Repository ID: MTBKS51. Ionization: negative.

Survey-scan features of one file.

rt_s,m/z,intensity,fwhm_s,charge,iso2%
139,719.029,6.5e1,5,-,-
140,536.106,1.2e2,3,-,-
140,470.953,1.4e2,4,-,-
143,418.076,4.4e2,4,-,-
143,420.075,6.3e1,3,-,-
144,464.063,8.0e2,4,1,21
145,224.051,1.7e2,2,-,-
146,179.034,2.6e2,3,-,-
146,208.059,1.8e2,3,1,-
146,411.991,8.2e1,4,-,-
147,341.083,7.7e2,3,-,-
147,343.086,7.9e1,3,-,-
147,357.077,6.1e1,3,-,-
148,303.065,4.0e2,3,-,-
148,404.062,1.3e2,4,-,-
150,309.116,1.2e2,4,-,-
151,450.050,2.7e2,2,-,-
151,466.044,9.1e1,3,-,-
152,374.043,1.0e2,5,-,-
154,338.081,5.8e1,4,-,-
155,479.033,4.0e2,3,1,-
155,463.041,3.3e2,3,-,-
155,477.020,3.1e2,4,1,-
155,406.025,1.9e2,3,-,-
159,382.096,8.2e1,3,-,-
160,316.072,4.3e2,3,1,-
160,684.054,2.3e2,2,1,-
160,413.984,1.4e2,4,-,-
160,414.989,1.3e2,3,-,-
160,588.033,9.8e1,2,-,-
160,459.986,7.2e1,4,-,-
160,373.035,6.7e1,6,-,-
160,374.050,3.6e2,3,1,-
161,450.048,6.3e2,4,1,19
161,322.090,9.5e1,3,-,-
162,466.050,2.6e2,4,-,-
163,218.100,5.5e1,2,-,-
166,138.054,1.3e2,3,-,-
169,161.079,5.5e1,2,-,-
170,404.000,1.0e2,2,-,-
172,479.082,6.9e2,3,-,-
172,480.078,6.7e2,3,1,-
172,576.996,9.7e1,3,-,-
177,432.091,6.3e1,3,-,-
178,484.967,1.8e2,4,-,-
178,387.050,1.5e3,3,-,-
178,388.049,1.3e3,4,1,6
178,826.025,2.3e2,2,-,-
178,727.179,2.2e2,3,1,-
178,773.111,1.5e2,3,-,-
178,795.090,1.3e2,2,-,-
178,828.029,7.9e1,3,1,-
178,746.074,7.1e1,3,-,-
179,386.521,8.5e1,2,-,-
185,408.034,6.1e1,2,-,-
188,421.046,1.0e3,3,-,-
188,422.039,9.9e2,3,1,-
188,518.955,1.5e2,3,-,-
188,436.034,6.7e2,4,1,19
189,508.088,1.2e2,4,-,-
190,323.128,5.1e2,3,-,-
193,161.078,1.7e2,4,-,-
193,285.058,1.6e2,3,-,-
193,371.095,7.2e1,5,-,-
194,203.076,6.9e1,3,-,-
196,267.083,6.9e1,4,-,-
197,486.042,9.7e1,3,-,-
199,551.164,9.8e1,4,-,-
201,165.054,7.9e1,2,-,-
203,428.105,1.7e2,4,1,-
203,591.014,1.7e2,2,-,-
203,493.091,1.9e3,3,-,-
203,494.095,1.7e3,3,-,-
203,428.100,2.1e2,4,1,-
203,572.055,1.5e2,3,-,-
204,895.097,5.2e2,3,1,-
204,940.153,4.4e2,2,1,36
204,527.006,2.9e2,3,-,-
204,993.058,1.6e2,3,-,-
204,919.061,1.3e2,3,-,-
204,1442.130,1.0e2,2,-,-
204,1399.073,7.2e1,3,-,-
204,1441.117,5.8e1,2,-,-
204,447.682,8.5e2,2,-,-
204,388.066,6.3e2,3,-,-
204,815.145,5.9e2,3,1,27
204,447.546,4.0e2,2,-,-
204,948.014,3.5e2,3,1,32
204,917.080,1.7e2,3,1,-
204,259.009,8.7e1,3,-,-
204,290.980,7.6e1,4,-,-
205,479.037,3.1e2,4,1,-
205,463.045,1.4e2,4,1,25
205,1398.091,7.1e1,4,-,-
205,445.035,7.0e1,4,-,-
206,545.966,1.9e2,5,1,-
206,451.045,2.4e2,6,-,-
206,137.019,1.9e2,2,-,-
206,537.191,7.2e1,3,-,-
207,223.057,4.2e2,3,-,-
207,385.109,1.7e2,3,-,-
209,901.251,1.9e2,3,-,-
210,267.084,8.9e1,2,-,-
211,388.067,3.4e2,3,-,-
213,446.109,1.3e2,3,-,-
214,755.194,2.3e2,3,1,-
221,683.244,5.5e1,3,-,-
221,521.191,5.7e1,4,1,-
222,247.060,9.0e1,4,-,-
222,508.092,1.2e2,4,1,-
224,771.186,6.3e2,3,-,-
224,838.124,1.5e2,4,-,-
224,837.158,8.6e1,4,-,-
224,773.191,8.2e1,3,-,-
224,223.058,8.1e1,3,-,-
224,802.207,7.3e1,3,-,-
225,739.195,4.2e3,3,1,10
225,838.116,1.7e2,4,1,-
225,1133.293,1.6e2,3,1,-
225,792.119,7.5e1,5,-,-
226,400.072,6.9e1,4,-,-
228,435.061,8.2e2,3,-,-
228,450.049,7.9e2,4,1,17
228,436.054,7.7e2,3,1,-
229,422.046,1.8e3,3,-,-
229,423.057,3.9e2,2,-,-
229,424.051,2.6e2,4,1,-
229,424.055,2.8e2,4,1,-
229,811.294,7.2e1,5,1,-
229,820.176,5.5e1,3,-,-
230,874.151,5.9e1,3,-,-
230,386.107,1.7e3,4,-,-
230,205.041,1.3e3,3,-,-
230,223.053,1.2e3,3,-,-
230,824.136,7.3e2,3,1,17
230,247.057,5.9e2,3,-,-
230,1210.254,4.4e2,2,1,-
230,387.120,3.5e2,3,1,9
230,871.150,3.5e2,3,1,-
230,190.024,3.1e2,3,-,-
230,206.054,2.6e2,3,-,-
230,164.045,2.1e2,4,-,-
230,325.088,1.9e2,4,-,-
230,224.064,1.8e2,4,-,-
230,769.208,1.8e2,3,1,-
230,772.223,1.2e2,2,1,-
230,607.161,1.1e2,4,1,-
230,795.184,1.0e2,2,1,-
230,421.088,1.0e2,3,-,-
230,295.076,9.8e1,3,-,-
230,473.086,9.5e1,3,-,-
230,248.064,8.9e1,4,-,-
230,427.099,8.8e1,3,-,-
230,870.149,8.5e1,3,-,-
230,367.097,6.5e1,4,-,-
231,501.077,1.1e2,3,-,-
231,875.151,6.1e1,3,-,-
231,116.927,5.9e1,13,-,-
231,526.040,5.9e1,4,-,-
231,530.027,3.7e2,4,-,-
231,531.033,2.2e2,5,-,-
231,551.167,2.1e2,5,-,-
231,533.033,6.5e1,3,-,-
231,509.977,5.5e1,2,-,-
232,593.142,1.6e2,4,-,-
233,468.146,1.4e2,3,-,-
233,431.184,1.2e2,3,-,-
233,233.065,1.2e2,3,-,-
234,232.069,2.2e2,3,-,-
235,479.054,1.2e3,3,-,-
235,955.127,1.2e2,3,-,-
235,1008.031,9.1e1,2,-,-
235,711.109,7.0e1,3,-,-
235,977.101,5.9e1,2,-,-
236,509.047,3.1e2,3,1,29
236,873.150,3.1e2,3,1,49
236,493.053,2.4e2,3,1,-
236,575.972,1.7e2,3,1,22
236,861.161,1.3e2,3,1,-
236,525.040,9.0e1,4,-,-
236,481.053,4.1e2,5,-,-
237,506.113,1.2e2,3,-,-
237,389.119,2.2e2,3,1,-
237,551.168,1.4e2,3,-,-
238,190.026,1.2e2,4,-,-
238,455.075,5.8e1,3,-,-
239,205.045,6.5e2,4,-,-
239,386.110,6.5e2,3,1,-
239,223.057,5.6e2,3,1,-
239,247.058,2.4e2,3,-,-
239,853.163,1.2e2,4,-,-
239,854.133,1.1e2,3,-,-
239,485.028,9.5e1,2,-,-
239,1194.230,8.6e1,2,-,-
239,164.045,8.2e1,3,-,-
239,325.087,7.4e1,2,-,-
239,474.000,6.2e1,4,-,-
240,755.189,5.2e3,3,1,10
240,681.231,2.6e2,3,-,-
240,519.178,2.5e2,3,-,-
